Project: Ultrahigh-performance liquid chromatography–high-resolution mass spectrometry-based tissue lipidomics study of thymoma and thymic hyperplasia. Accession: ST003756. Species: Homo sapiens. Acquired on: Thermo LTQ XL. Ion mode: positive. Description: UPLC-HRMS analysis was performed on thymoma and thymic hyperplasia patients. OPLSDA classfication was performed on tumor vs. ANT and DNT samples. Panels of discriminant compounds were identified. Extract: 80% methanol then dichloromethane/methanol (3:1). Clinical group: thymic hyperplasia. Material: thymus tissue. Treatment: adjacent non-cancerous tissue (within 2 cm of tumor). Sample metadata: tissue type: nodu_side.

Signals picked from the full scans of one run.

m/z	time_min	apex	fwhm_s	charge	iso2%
745.576	9.12	1.2e4	5	-	-
786.519	9.13	3.0e4	15	-	-
624.519	9.13	2.9e4	16	1	-
786.456	9.13	1.3e4	4	-	-
718.514	9.13	1.1e4	15	-	-
406.329	9.15	3.6e4	14	1	-
103.122	9.16	1.2e4	13	-	-
780.636	9.16	1.2e4	29	-	-
822.635	9.18	5.7e4	18	1	17
796.637	9.18	2.7e4	7	-	-
764.545	9.18	1.6e4	9	-	-
932.620	9.18	1.3e4	29	-	-
582.592	9.18	1.3e4	18	-	-
786.653	9.19	7.5e4	20	-	-
786.546	9.19	6.0e4	26	-	-
422.302	9.19	1.9e4	19	-	-
718.524	9.19	1.8e4	5	-	-
718.617	9.19	1.5e4	12	-	-
786.817	9.19	1.2e4	11	-	-
735.628	9.21	3.2e4	14	1	-
787.522	9.21	1.5e4	17	-	-
338.331	9.21	1.2e4	4	-	-
740.560	9.22	1.9e4	8	-	-
787.706	9.22	1.4e4	13	-	-
787.481	9.22	1.1e4	6	-	-
786.681	9.24	3.6e4	29	-	-
718.597	9.24	2.6e4	9	-	-
786.493	9.24	2.2e4	21	1	-
788.645	9.25	1.4e4	17	-	-
902.570	9.25	1.1e4	10	-	-
786.669	9.27	5.0e4	13	-	-
787.711	9.27	1.5e4	13	-	-
787.683	9.28	2.8e4	13	-	-
787.660	9.28	2.2e4	13	-	-
720.559	9.28	1.1e4	12	-	-
786.366	9.28	1.1e4	4	-	-
718.604	9.31	2.7e4	15	-	-
788.582	9.31	1.8e4	5	-	-
786.339	9.31	1.3e4	6	-	-
734.599	9.33	1.4e4	21	-	-
715.547	9.34	3.9e4	14	1	-
787.548	9.34	1.9e4	9	-	-
835.667	9.36	4.4e4	17	-	-
770.572	9.37	7.7e4	11	1	-
787.648	9.37	3.9e4	29	-	-
791.528	9.37	2.0e4	8	-	-
338.332	9.37	1.8e4	9	-	-
761.560	9.37	1.5e4	22	-	-
714.544	9.39	8.5e4	13	-	-
198.079	9.39	4.6e4	10	-	-
877.547	9.39	2.2e4	15	1	-
603.515	9.39	2.1e4	15	-	-
966.354	9.39	1.7e4	12	-	-
818.579	9.39	1.6e4	12	-	-
384.335	9.39	1.4e4	9	-	-
315.548	9.39	1.2e4	18	-	-
820.619	9.40	6.7e4	16	1	-
198.082	9.40	4.3e4	3	-	-
605.521	9.40	3.3e4	5	1	-
813.546	9.40	2.7e4	25	-	-
795.627	9.40	2.3e4	12	-	-
835.601	9.40	1.8e4	15	-	-
787.524	9.40	1.5e4	10	-	-
280.163	9.40	1.1e4	19	-	-
744.642	9.42	2.7e4	10	-	-
790.616	9.42	2.5e4	12	-	-
786.723	9.42	2.0e4	29	1	-
429.492	9.42	1.8e4	18	-	-
760.538	9.42	1.1e4	12	-	-
793.567	9.43	7.6e4	16	-	-
744.534	9.43	6.8e4	11	-	-
744.525	9.43	5.3e4	7	-	-
785.654	9.43	4.4e4	12	-	-
790.533	9.43	3.7e4	11	1	-
744.506	9.43	2.3e4	12	1	-
760.620	9.43	2.2e4	7	-	-
605.502	9.43	2.0e4	12	1	-
203.157	9.43	1.7e4	16	-	-
828.503	9.43	1.6e4	24	1	-
790.626	9.43	1.4e4	23	-	-
747.563	9.45	5.7e4	12	-	-
790.589	9.45	4.6e4	16	-	-
752.584	9.45	2.1e4	15	-	-
607.524	9.45	1.1e4	7	-	-
790.526	9.46	3.8e4	16	1	-
812.511	9.46	1.7e4	8	-	-
914.661	9.46	1.2e4	9	-	-
618.468	9.46	1.2e4	18	-	-
786.571	9.47	8.3e4	12	1	14
812.581	9.47	6.1e4	14	1	16
812.660	9.47	5.7e4	14	1	-
812.568	9.47	3.2e4	16	1	-
836.669	9.47	2.6e4	12	-	-
199.955	9.47	2.6e4	7	-	-
760.556	9.47	2.6e4	19	-	-
790.512	9.47	1.9e4	9	-	-
799.802	9.47	1.6e4	12	-	-
791.603	9.47	1.5e4	10	-	-
384.336	9.47	1.5e4	13	-	-
786.643	9.49	8.3e4	11	-	-
813.549	9.49	2.8e4	5	-	-
834.597	9.49	2.7e4	29	-	-
816.626	9.49	2.1e4	7	-	-
744.654	9.49	2.0e4	11	-	-
766.536	9.49	2.0e4	20	1	65
745.529	9.50	1.8e4	7	-	-
914.611	9.50	1.8e4	14	1	-
604.518	9.50	1.7e4	12	-	-
429.497	9.50	1.6e4	10	-	-
744.493	9.50	1.3e4	8	-	-
199.957	9.50	1.2e4	7	-	-
735.628	9.50	1.1e4	16	-	-
794.623	9.52	2.6e4	12	-	-
603.502	9.52	2.6e4	10	1	-
606.510	9.52	2.0e4	5	-	-
793.583	9.52	1.3e4	4	-	-
860.521	9.52	1.2e4	14	-	-
760.622	9.55	2.6e4	10	-	-
199.950	9.55	2.4e4	5	-	-
796.574	9.55	1.2e4	5	-	-
734.602	9.55	1.2e4	10	-	-
966.376	9.55	1.1e4	11	-	-
772.612	9.56	4.8e4	16	-	-
811.623	9.56	2.0e4	6	-	-
780.581	9.56	1.9e4	20	-	-
429.502	9.56	1.5e4	8	-	-
799.795	9.56	1.2e4	19	-	-
824.614	9.59	7.2e4	15	1	16
658.613	9.59	2.6e4	15	-	-
720.561	9.59	2.4e4	19	1	-
760.633	9.59	1.1e4	7	-	-
786.523	9.61	1.6e4	7	-	-
676.550	9.62	4.5e4	35	1	-
830.680	9.64	3.2e4	19	-	-
796.637	9.65	2.2e4	8	-	-
199.951	9.65	2.0e4	15	-	-
721.619	9.65	1.7e4	9	-	-
746.541	9.65	1.2e4	19	-	-
817.576	9.67	5.4e4	36	-	-
846.634	9.67	3.1e4	16	1	-
760.611	9.67	2.2e4	26	-	-
746.669	9.67	1.6e4	6	-	-
384.336	9.67	1.5e4	5	-	-
644.545	9.68	2.6e4	11	-	-
786.675	9.68	1.3e4	22	-	-
771.634	9.70	4.7e4	17	-	-
746.642	9.70	2.8e4	19	-	-
720.627	9.70	2.5e4	15	-	-
199.947	9.70	2.0e4	5	-	-
558.509	9.70	1.6e4	12	1	-
768.587	9.71	5.1e4	30	-	-
842.589	9.71	4.2e4	21	-	-
384.361	9.71	1.3e4	13	-	-
829.677	9.73	8.0e4	15	-	-
864.646	9.73	2.9e4	19	-	-
199.952	9.74	1.7e4	12	-	-
655.469	9.74	1.6e4	13	1	-
563.463	9.74	1.1e4	12	-	-
198.075	9.76	2.7e4	6	-	-
843.592	9.76	1.8e4	23	1	-
804.573	9.76	1.7e4	26	1	-
639.495	9.76	1.5e4	13	1	-
865.648	9.78	1.6e4	20	-	-
746.673	9.81	1.2e4	17	-	-
769.576	9.81	1.1e4	12	-	-
746.632	9.82	3.6e4	25	1	-
651.538	9.82	1.9e4	26	-	-
812.564	9.82	1.4e4	6	-	-
429.511	9.84	1.2e4	18	-	-
650.535	9.87	4.6e4	22	-	-
589.480	9.87	4.0e4	14	-	-
605.453	9.87	3.5e4	14	1	-
1155.971	9.87	2.0e4	7	1	-
103.131	9.87	1.5e4	41	-	-
384.336	9.87	1.4e4	16	-	-
612.556	9.87	1.3e4	15	-	-
670.561	9.88	5.6e4	13	1	-
780.591	9.88	2.6e4	13	-	-
142.026	9.88	2.2e4	24	-	-
746.541	9.88	1.2e4	13	-	-
524.539	9.90	2.0e4	11	-	-
787.584	9.90	1.5e4	15	-	-
811.667	9.91	3.7e4	19	-	-
799.630	9.91	2.1e4	9	-	-
590.483	9.91	1.5e4	15	-	-
796.595	9.91	1.1e4	5	1	-
746.565	9.94	8.7e4	20	1	-
786.575	9.94	2.0e4	5	-	-
813.546	9.94	1.8e4	47	-	-
786.651	9.94	1.4e4	5	-	-
407.332	9.96	2.3e4	21	-	-
304.300	9.96	2.1e4	17	-	-
686.571	9.96	1.6e4	27	-	-
708.511	9.96	1.4e4	15	-	-
104.070	9.96	1.3e4	5	-	-
603.502	9.96	1.2e4	12	-	-
740.559	9.97	2.5e4	12	1	-
787.634	9.99	1.3e4	7	-	-
384.336	10.00	1.8e4	13	-	-
812.582	10.00	1.7e4	19	-	-
